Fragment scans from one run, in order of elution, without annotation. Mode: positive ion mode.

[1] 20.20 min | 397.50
INTENSE (over 50%): 57.0702,59.0607,69.0700,89.0658,114.0915,149.0235
MODERATE (10 to 50%): 55.0546,62.9820,71.0856,79.0591,96.0852,98.9876,128.9536,133.0860

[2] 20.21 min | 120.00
INTENSE (over 50%): 55.0546,59.0494,100.0791
MODERATE (10 to 50%): 58.0290,58.0654,59.0732,62.9819,65.0387,67.0544,69.0700,79.0591,83.0931,91.0595,98.9876

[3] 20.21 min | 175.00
INTENSE (over 50%): 55.0546,83.0931,100.1155
FAINT (up to 10%): 53.0389,84.0956,101.1178,149.0235

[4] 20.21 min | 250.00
INTENSE (over 50%): 57.0702,128.9535,149.0234
MODERATE (10 to 50%): 55.0546,59.0607,62.9819,65.0387,79.0591,81.0773,83.0931,91.0595,95.0535,95.0899,227.1754

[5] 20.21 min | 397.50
INTENSE (over 50%): 57.0702,59.0606,69.0700,71.0856,89.0658,114.0914,128.9535,133.0859,149.0234
MODERATE (10 to 50%): 55.0546,79.0590,96.0851,98.9876,171.0140

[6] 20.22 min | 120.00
INTENSE (over 50%): 55.0546,59.0494,100.0792
MODERATE (10 to 50%): 58.0290,58.0654,59.0732,62.9820,65.0388,67.0544,69.0700,79.0591,83.0931,91.0595,98.9876

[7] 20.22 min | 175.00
INTENSE (over 50%): 55.0546,83.0931,100.1155
FAINT (up to 10%): 53.0389,84.0956,101.1178

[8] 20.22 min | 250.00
INTENSE (over 50%): 57.0702,91.0595,128.9535,149.0235
MODERATE (10 to 50%): 55.0546,62.9820,65.0388,69.0700,71.0856,79.0591,81.0773,83.0931,95.0899,227.1754

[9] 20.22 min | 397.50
INTENSE (over 50%): 57.0702,59.0607,69.0700,71.0856,89.0658,114.0915,128.9536,133.0860,149.0235
MODERATE (10 to 50%): 55.0546,62.9820,79.0591,85.1080,96.0852

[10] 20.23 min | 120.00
INTENSE (over 50%): 55.0546,59.0494,100.0792
MODERATE (10 to 50%): 58.0290,58.0654,59.0733,62.9820,65.0388,67.0544,69.0700,79.0591,83.0931,91.0595,98.9876

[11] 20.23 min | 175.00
INTENSE (over 50%): 55.0546,83.0931,100.1155
FAINT (up to 10%): 53.0390,84.0956,101.1178

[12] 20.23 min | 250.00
INTENSE (over 50%): 57.0702,62.9820,65.0388,128.9536,149.0235
MODERATE (10 to 50%): 55.0546,67.0544,71.0856,79.0591,81.0773,83.0931,91.0595,95.0899,227.1755

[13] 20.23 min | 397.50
INTENSE (over 50%): 57.0702,59.0607,69.0700,71.0856,89.0658,114.0914,128.9536,133.0860,149.0235
MODERATE (10 to 50%): 55.0546,79.0591,85.1080,96.0852,171.0140

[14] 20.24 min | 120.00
INTENSE (over 50%): 55.0546,59.0494,100.0791
MODERATE (10 to 50%): 58.0290,58.0654,59.0732,62.9819,65.0387,67.0544,69.0700,79.0591,83.0931,91.0594,98.9876

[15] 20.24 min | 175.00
INTENSE (over 50%): 55.0546,83.0931,100.1155
FAINT (up to 10%): 53.0389,84.0956,101.1178

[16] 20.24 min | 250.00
INTENSE (over 50%): 57.0702,62.9819,91.0594,128.9535,149.0234
MODERATE (10 to 50%): 55.0546,65.0387,67.0544,79.0590,81.0773,83.0931,95.0535,95.0899,227.1753

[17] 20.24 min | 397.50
INTENSE (over 50%): 57.0702,59.0606,69.0700,71.0856,89.0658,114.0914,128.9535,133.0860,149.0234
MODERATE (10 to 50%): 55.0546,79.0591,85.1080,96.0852,171.0140

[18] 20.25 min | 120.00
INTENSE (over 50%): 55.0546,59.0494,100.0791
MODERATE (10 to 50%): 58.0290,58.0654,59.0732,62.9819,65.0387,67.0544,69.0700,79.0590,83.0931,91.0594,98.9876

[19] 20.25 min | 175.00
INTENSE (over 50%): 55.0545,83.0931,100.1155
FAINT (up to 10%): 53.0389,84.0956,101.1178,149.0234

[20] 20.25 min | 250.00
INTENSE (over 50%): 57.0702,128.9535,149.0234
MODERATE (10 to 50%): 55.0546,62.9819,65.0387,69.0700,71.0856,79.0590,81.0773,83.0930,91.0594,95.0899,227.1753

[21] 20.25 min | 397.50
INTENSE (over 50%): 57.0702,59.0606,69.0700,71.0856,89.0658,114.0914,128.9535,133.0860,149.0234
MODERATE (10 to 50%): 55.0546,79.0591,85.1080,96.0852,171.0140

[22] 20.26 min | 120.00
INTENSE (over 50%): 55.0546,59.0494,100.0791
MODERATE (10 to 50%): 58.0290,58.0654,59.0732,62.9819,65.0388,67.0544,69.0700,79.0591,83.0930,91.0594,98.9876

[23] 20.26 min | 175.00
INTENSE (over 50%): 55.0546,83.0931,100.1155
FAINT (up to 10%): 53.0389,84.0956,101.1178

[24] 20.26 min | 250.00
INTENSE (over 50%): 57.0702,62.9820,65.0388,91.0595,128.9536,149.0235
MODERATE (10 to 50%): 55.0546,67.0544,69.0700,79.0591,81.0773,83.0931,95.0899,227.1754

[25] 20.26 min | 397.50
INTENSE (over 50%): 57.0702,59.0606,69.0700,71.0856,89.0658,114.0914,128.9535,133.0860,149.0235
MODERATE (10 to 50%): 55.0546,79.0591,85.1080,96.0852,171.0140

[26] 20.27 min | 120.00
INTENSE (over 50%): 55.0546,59.0494,100.0792
MODERATE (10 to 50%): 58.0290,58.0654,59.0732,62.9820,65.0388,67.0544,69.0700,79.0591,83.0931,91.0595,98.9876

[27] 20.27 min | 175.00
INTENSE (over 50%): 55.0546,83.0931,100.1155
FAINT (up to 10%): 84.0956,101.1178,149.0235

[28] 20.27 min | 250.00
INTENSE (over 50%): 55.0546,57.0702,62.9819,65.0388,91.0595,128.9535,149.0235
MODERATE (10 to 50%): 71.0856,79.0591,81.0773,83.0931,95.0535,95.0899,227.1754

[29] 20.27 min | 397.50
INTENSE (over 50%): 57.0702,59.0606,69.0700,71.0856,89.0658,114.0914,128.9535,133.0859,149.0234
MODERATE (10 to 50%): 55.0545,79.0590,85.1079,96.0851,171.0140

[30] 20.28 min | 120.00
INTENSE (over 50%): 55.0545,59.0494,100.0791
MODERATE (10 to 50%): 58.0290,58.0654,59.0732,62.9819,65.0387,67.0544,69.0700,79.0591,83.0931,91.0594,98.9876

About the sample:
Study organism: Air samples (PM2.5)
Instrument: Q Exactive HF-X
Material: PM2.5 air particulate
Extract: water (water-soluble organic compounds)
Title: MCOH LC-Orbitrap HRMS ESI+ WSOC Dataset
Tags: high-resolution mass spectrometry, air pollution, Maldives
